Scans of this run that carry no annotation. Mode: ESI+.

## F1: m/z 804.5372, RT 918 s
strong (>30%): 619.218 786.137
medium (5-30%): 548.741 601.338 663.212 758.021 761.339 786.772
weak (<5%): 681.491 744.768 770.658

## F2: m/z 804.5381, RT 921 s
strong (>30%): 619.166 786.446
medium (5-30%): 339.092 601.369 649.835 663.410 745.448 761.246 785.369 785.881
weak (<5%): 354.958 492.067 522.233 548.455 758.138 759.752 770.462

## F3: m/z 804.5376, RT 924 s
strong (>30%): 619.212 786.177
medium (5-30%): 488.900 504.235 601.306 663.197 688.323 761.353 786.793
weak (<5%): 370.934 547.094 745.401 770.847 785.415 787.448

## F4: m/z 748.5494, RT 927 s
strong (>30%): 494.127 730.165
medium (5-30%): 476.220 478.230 496.171 504.281 522.081
weak (<5%): 607.443 649.035 730.836

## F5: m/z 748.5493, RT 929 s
strong (>30%): 730.220
medium (5-30%): 476.211 478.173 494.209 496.212 504.225 522.115 689.038
weak (<5%): 648.974

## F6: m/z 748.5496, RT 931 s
strong (>30%): 730.226
medium (5-30%): 476.186 478.279 494.042 496.181 504.274 522.121 649.320 689.169
weak (<5%): 607.337

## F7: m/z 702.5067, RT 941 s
strong (>30%): 476.293 561.099 655.789 659.311 662.804 684.403 685.104
medium (5-30%): 281.125 299.083 334.048 353.167 363.981 366.250 384.884 428.714 452.284 465.871 493.881 503.453 540.600 544.873 546.136 552.453 566.680 568.134 576.468 583.305 584.151 605.369 638.010 643.250 652.500 653.715 666.538 667.701 693.126

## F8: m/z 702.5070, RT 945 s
strong (>30%): 360.727 408.199 429.016 448.235 466.282 494.184 559.240 561.124 570.355 571.346 598.423 608.115 643.313 683.578 684.428 685.223 690.145
medium (5-30%): 354.841 403.333 420.130 449.033 503.216 519.203 530.284 569.010 573.203 584.202 589.835 639.788 642.377 644.284 652.794 659.375 663.632 666.214 682.218

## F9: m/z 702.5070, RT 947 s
strong (>30%): 385.285 448.140 494.398 561.289 589.681 643.481 653.199 665.858 683.462 683.994 684.558 685.219
medium (5-30%): 300.301 323.209 323.807 377.446 397.368 428.755 433.301 451.874 476.116 493.784 519.406 532.454 546.117 566.039 573.330 586.212 604.302 608.775 623.285 632.219 656.373 666.912 678.376 682.298

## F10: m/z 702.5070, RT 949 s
strong (>30%): 428.941 448.229 494.119 603.080 628.154 632.591 643.505 683.409 684.298 685.203
medium (5-30%): 207.127 360.296 386.953 420.000 445.795 454.117 476.247 502.450 519.233 522.121 531.209 560.861 572.455 582.377 603.948 608.000 609.051 621.886 624.211 638.791 642.051 646.167 649.128 654.884 658.872 679.000

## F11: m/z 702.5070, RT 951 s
strong (>30%): 428.897 494.162 519.150 643.251 683.297
medium (5-30%): 332.783 364.214 376.045 379.412 380.279 391.958 420.133 448.211 454.947 466.333 475.113 476.370 502.983 544.074 553.035 555.960 561.188 571.373 573.376 599.285 607.054 610.363 625.368 640.460 652.622 655.912 657.270 658.952 676.284 684.245 690.871

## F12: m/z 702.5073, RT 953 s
strong (>30%): 447.999 466.163 494.218 561.079 643.339 683.567 684.145 684.934 690.147
medium (5-30%): 212.869 257.303 340.786 370.972 373.126 386.360 405.091 445.374 448.536 476.134 477.031 503.542 519.294 547.136 548.244 554.797 566.711 568.368 573.329 584.014 591.113 608.014 615.465 630.213 658.146 665.962 666.636

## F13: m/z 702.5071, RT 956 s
strong (>30%): 386.825 448.152 476.492 494.337 561.108 643.215 666.213 683.360 684.526
medium (5-30%): 296.911 341.135 346.128 352.880 381.149 429.169 434.048 466.202 490.868 503.123 505.796 555.458 558.039 565.070 572.239 573.620 604.452 605.953 619.618 633.796 638.097 641.613 655.831 670.292 674.798 683.952 685.294

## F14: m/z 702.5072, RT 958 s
strong (>30%): 321.320 448.282 466.145 494.164 642.951 683.492 684.716
medium (5-30%): 267.056 319.964 340.914 365.371 374.044 401.335 415.204 418.077 428.881 437.699 444.250 476.159 519.195 561.382 572.388 573.349 588.412 590.540 602.756 603.536 621.694 633.712 638.199 638.928 641.382 645.442 652.757 655.915 684.067

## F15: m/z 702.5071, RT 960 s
strong (>30%): 428.731 448.118 476.369 560.977 561.556 683.276 684.246
medium (5-30%): 306.216 364.270 370.146 396.878 439.969 446.364 453.204 494.031 502.282 503.134 504.453 518.153 547.445 573.312 582.344 589.404 597.334 602.417 604.085 641.258 642.982 643.535 652.739 656.135 659.385 670.050 684.825 685.379 685.961

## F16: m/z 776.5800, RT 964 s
strong (>30%): 757.781 758.386
medium (5-30%): 504.271 591.190
weak (<5%): 512.180

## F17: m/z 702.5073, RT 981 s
strong (>30%): 360.154 448.289 450.271 466.078 476.217 494.417 504.065 549.710 583.871 643.154 683.417 684.458
medium (5-30%): 316.877 335.908 354.931 372.365 380.232 428.910 473.946 481.115 482.526 491.984 493.496 536.612 564.884 572.947 590.893 607.862 613.500 617.553 656.402 666.950 685.199 689.312 690.034 692.474

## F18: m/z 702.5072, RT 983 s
strong (>30%): 448.228 476.286 493.907 683.611
medium (5-30%): 238.800 261.035 267.133 272.044 305.285 307.281 350.879 371.037 415.490 435.278 444.957 450.290 466.344 494.480 502.372 519.052 520.548 561.153 566.672 572.773 584.151 588.626 605.710 615.450 636.138 642.692 643.342 648.611 655.119 656.197 684.328 685.060

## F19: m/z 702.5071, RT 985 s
strong (>30%): 448.177 466.220 476.171 492.156 494.114 560.064 683.494 684.438
medium (5-30%): 271.038 280.790 364.043 447.235 450.131 468.219 474.131 475.278 503.280 519.199 530.872 554.002 554.968 562.666 568.282 579.040 584.280 607.254 608.223 614.102 629.203 638.704 641.450 643.287 643.952 652.762 659.197 670.292

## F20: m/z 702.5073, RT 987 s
strong (>30%): 448.233 466.041 476.249 494.238 560.937 656.041 683.464 683.969 684.535
medium (5-30%): 223.197 230.947 309.207 364.042 375.779 398.453 409.124 414.988 428.828 446.289 450.242 464.122 468.075 474.265 503.275 519.709 520.362 573.404 587.372 592.191 608.206 614.373 625.447 642.472 665.411 685.162 690.130

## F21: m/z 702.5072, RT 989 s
strong (>30%): 448.191 450.107 466.149 494.324 545.931 561.243 643.239 659.202 666.330 683.552 684.203 684.846
medium (5-30%): 272.866 286.045 364.051 365.117 369.162 371.037 428.905 446.381 474.095 491.864 492.462 501.969 503.213 504.389 518.990 533.291 568.626 603.879 627.372 652.785 656.174 667.383 673.780 679.039

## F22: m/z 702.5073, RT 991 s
strong (>30%): 364.222 370.922 448.324 466.103 474.253 476.229 493.951 561.075 643.308 657.430 665.406 670.348 683.378 684.422 684.948
medium (5-30%): 311.031 339.035 354.999 417.449 438.086 447.703 450.241 477.723 483.299 491.873 503.215 504.279 520.632 555.444 560.277 584.244 603.368 612.789 656.083 658.710 659.286

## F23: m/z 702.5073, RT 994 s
strong (>30%): 364.228 448.239 474.258 476.116 494.269 561.188 634.463 642.813 656.137 659.219 666.486 683.468 684.239
medium (5-30%): 252.178 337.773 356.131 356.794 389.203 399.054 408.132 440.294 446.873 450.212 466.037 468.098 492.369 519.101 556.300 557.469 584.082 585.995 607.045 608.031 658.215 685.081 694.305

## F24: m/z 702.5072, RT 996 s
strong (>30%): 448.350 466.107 476.138 494.228 561.146 683.466 684.324
medium (5-30%): 261.032 333.122 360.698 369.385 415.039 435.204 437.220 446.170 447.790 450.052 474.209 519.582 538.120 546.114 571.020 573.169 603.625 608.072 612.379 639.033 642.133 654.273 658.985 669.954 670.550 671.907 685.266 690.468 693.372

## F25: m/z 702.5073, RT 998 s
strong (>30%): 447.020 448.291 474.343 476.439 494.322 683.308 684.300 684.804 685.328
medium (5-30%): 207.869 294.744 394.190 429.046 446.314 450.504 466.411 468.154 503.302 546.374 547.297 561.529 568.052 572.860 573.446 582.381 583.802 584.827 589.409 594.192 594.706 628.120 641.272 643.244 652.244 655.514 670.288

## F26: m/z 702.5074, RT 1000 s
strong (>30%): 364.114 448.269 494.106 561.388 603.157 643.084 683.185 684.480 685.082
medium (5-30%): 283.952 285.343 354.963 462.257 466.274 468.194 476.244 565.118 572.517 573.288 588.536 602.285 607.036 608.122 617.535 620.995 622.631 642.201 652.784 653.776 655.993 658.950 659.456 665.970 683.850 698.533 700.622

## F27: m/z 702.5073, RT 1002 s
strong (>30%): 466.216 494.232 643.148 683.448 684.626
medium (5-30%): 333.921 353.366 355.167 371.120 392.153 444.719 446.223 447.035 448.144 450.233 468.122 474.294 476.174 492.449 512.204 515.370 519.529 561.231 570.987 579.459 584.245 585.114 587.220 603.244 613.217 616.292 653.041 655.782 659.202 671.037 684.029

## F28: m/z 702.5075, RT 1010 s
strong (>30%): 643.259
medium (5-30%): 338.971 364.193 369.119 446.385 448.112 466.163 474.092 492.063 493.998 519.090 561.325 563.131 574.130 615.419 652.626 656.139 658.371 683.207 683.751 684.310 684.824 685.506
weak (<5%): 348.121 371.030 476.116 499.718 525.207 546.285 621.360 666.625

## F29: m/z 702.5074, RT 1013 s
strong (>30%): 448.307 450.210 561.025 643.232 683.309 684.256
medium (5-30%): 233.036 266.178 355.119 379.301 444.960 446.214 468.225 474.047 476.336 494.202 502.879 519.343 520.377 529.447 547.879 559.444 567.050 572.618 573.717 619.372 642.624 656.304 657.214 689.787
weak (<5%): 466.127 584.545 607.880 609.292

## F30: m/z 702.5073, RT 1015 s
strong (>30%): 450.155 643.355 683.429 684.517
medium (5-30%): 216.972 339.123 370.831 384.214 428.493 444.779 448.178 470.298 474.114 476.284 489.213 492.331 494.242 503.040 505.125 519.323 520.304 561.288 566.791 570.799 584.826 589.287 602.041 602.773 611.293 621.539 639.350 641.784 655.870 657.150 666.113 685.421

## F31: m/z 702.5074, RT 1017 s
strong (>30%): 519.293 642.891 643.418 683.574 684.344
medium (5-30%): 220.124 223.118 371.043 383.375 445.000 448.203 450.197 473.793 474.552 476.331 492.309 494.363 503.126 524.448 528.168 561.241 562.453 588.583 608.204 621.444 650.373 655.617 666.463 670.096 685.191
weak (<5%): 464.500 532.500 638.500 693.333

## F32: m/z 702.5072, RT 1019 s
strong (>30%): 474.230 519.276 643.146 683.361 684.490
medium (5-30%): 332.721 346.044 371.037 408.947 431.036 448.300 450.290 456.376 466.293 468.367 470.048 476.185 488.375 492.279 494.317 547.067 562.219 571.816 604.132 607.054 615.969 625.294 637.864 655.813 656.497 658.030 659.043 665.547 685.425
weak (<5%): 535.218 648.538

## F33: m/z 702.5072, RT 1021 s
strong (>30%): 450.116 474.126 492.196 519.360 643.221 683.420 684.448
medium (5-30%): 227.126 271.225 331.206 339.187 442.784 448.116 451.379 464.050 466.205 468.180 476.224 493.902 504.860 520.722 553.201 560.622 561.312 590.293 602.459 603.539 609.876 612.193 652.242 658.086 658.662 666.632 682.481 685.603 688.051

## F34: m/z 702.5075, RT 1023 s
strong (>30%): 450.316 468.194 492.312 561.334 643.312 683.479 684.315 685.089
medium (5-30%): 376.388 422.282 446.363 447.258 448.498 458.916 474.238 476.282 478.030 494.296 502.947 516.197 518.217 519.360 548.078 586.993 590.385 603.241 612.380 642.786 655.461 657.249 659.576 665.833 667.128 674.447 678.344 693.296

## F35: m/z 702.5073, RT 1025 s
strong (>30%): 450.102 474.190 643.265 683.452 684.465
medium (5-30%): 238.964 281.011 364.999 409.212 443.960 448.259 476.162 478.445 483.802 492.195 494.231 503.260 518.384 519.302 524.196 530.357 548.119 553.115 555.113 561.231 579.293 584.167 592.608 604.225 607.625 639.391 642.715 655.808 656.863 657.632 659.043

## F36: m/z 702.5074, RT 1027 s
strong (>30%): 450.052 474.151 492.217 519.306 643.069 683.490 684.191 684.704
medium (5-30%): 331.284 429.167 448.183 478.179 494.124 543.128 544.367 561.121 573.264 574.215 584.332 639.199 659.071 676.084 685.363
weak (<5%): 308.198 398.449 445.918 457.123 476.204 503.118 603.954 656.118

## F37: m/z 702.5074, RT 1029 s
strong (>30%): 450.229 474.170 683.442 684.430
medium (5-30%): 364.206 365.080 394.309 445.153 468.134 476.284 492.351 494.410 503.061 519.287 561.182 613.351 621.576 628.690 639.619 643.135 643.662 659.464 666.043 678.791
weak (<5%): 339.252 448.419 545.507 602.906 667.013

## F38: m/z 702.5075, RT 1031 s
strong (>30%): 450.201 683.525 684.620
medium (5-30%): 444.916 448.290 468.199 474.336 476.282 492.090 493.752 561.337 603.076 620.912 643.192 683.015
weak (<5%): 656.359

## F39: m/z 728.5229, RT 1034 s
strong (>30%): 361.276 474.192 476.192 492.243 586.856 587.361 599.333
medium (5-30%): 332.962 339.214 392.334 417.045 447.953 459.251 462.285 466.281 468.332 494.100 520.390 521.367 545.479 562.175 598.044 622.250 641.216 668.061 669.309 681.484 682.867 684.042 685.439 696.039 709.009 710.063
weak (<5%): 298.793 500.453 630.503

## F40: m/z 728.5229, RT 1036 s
strong (>30%): 587.336
medium (5-30%): 261.007 283.173 333.116 367.146 417.037 468.368 474.250 476.079 488.286 492.238 494.111 500.242 521.113 542.504 545.450 562.337 598.265 599.621 625.971 669.226 682.331 710.364
weak (<5%): 227.107 448.442 473.196 565.143 656.606 709.028 711.037

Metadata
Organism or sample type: Homo sapiens
Preparation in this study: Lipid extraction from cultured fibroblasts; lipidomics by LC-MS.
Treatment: human cytomegalovirus infection
Genotype: PEX3 knockdown
Material: fibroblast cells
Data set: MetaboLights MTBLS652 - GNPS Infection-Induced Peroxisome Biogenesis Is a Metabolic Strategy for Herpesvirus Replication
